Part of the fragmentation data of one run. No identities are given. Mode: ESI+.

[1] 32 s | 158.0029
106.9921: 100
125.0025: 99
132.9642: 72
141.9695: 53
97.0079: 51
123.9591: 38
78.9976: 25
114.9537: 6

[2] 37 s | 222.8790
164.9205: 100
181.9783: 22
199.9891: 19
102.0224: 6
176.9353: 5
194.9461: 5
84.9603: 4
122.8737: 4

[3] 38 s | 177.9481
118.8806: 100
160.0967: 54
172.9412: 15
142.9671: 11
118.0867: 10
160.0756: 5
133.9627: 5
143.9662: 4
146.0808: 4
125.0028: 4

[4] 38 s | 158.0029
125.0027: 100
106.9923: 90
97.0080: 56
78.9976: 20
141.9696: 18
132.9643: 13
123.9591: 5
84.9602: 5
135.0308: 4
116.9862: 4

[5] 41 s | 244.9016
186.0999: 100
230.0896: 74
226.8908: 50
244.9014: 42
209.0920: 21
164.9202: 15
199.1091: 12
137.0708: 12
227.1046: 10
180.9825: 10

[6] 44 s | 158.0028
125.0026: 100
106.9922: 90
97.0080: 54
78.9976: 22
98.0796: 14
97.0765: 6
84.9603: 4
158.0029: 3

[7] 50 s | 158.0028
125.0027: 100
106.9923: 85
97.0081: 53
78.9976: 18
158.0027: 3

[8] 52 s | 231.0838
231.0839: 100
185.1319: 8
199.0577: 8
126.1282: 8
171.1170: 8
88.0875: 7
213.0903: 7
203.1055: 7
157.1017: 6
115.0395: 6

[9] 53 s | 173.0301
150.0142: 100
122.0195: 73
132.0037: 37
149.9405: 13
99.0037: 12
86.0970: 7
128.9509: 7
131.9299: 6
90.9038: 5
104.0089: 3

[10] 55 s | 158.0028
125.0026: 100
106.9923: 85
97.0080: 54
78.9976: 19

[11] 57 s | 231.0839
231.0838: 100
185.1330: 7
185.0956: 7
154.1225: 6
157.1012: 6
171.1168: 6
213.0919: 5
189.0913: 4
112.0509: 4
199.0576: 4

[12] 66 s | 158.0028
125.0026: 100
106.9923: 82
97.0080: 55
78.9976: 18

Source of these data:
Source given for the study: environmental samples
Mass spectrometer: Q Exactive
Preparation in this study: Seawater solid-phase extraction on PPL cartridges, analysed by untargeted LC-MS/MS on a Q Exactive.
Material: coastal sea water DOM
Extract: PPL solid-phase extraction
Data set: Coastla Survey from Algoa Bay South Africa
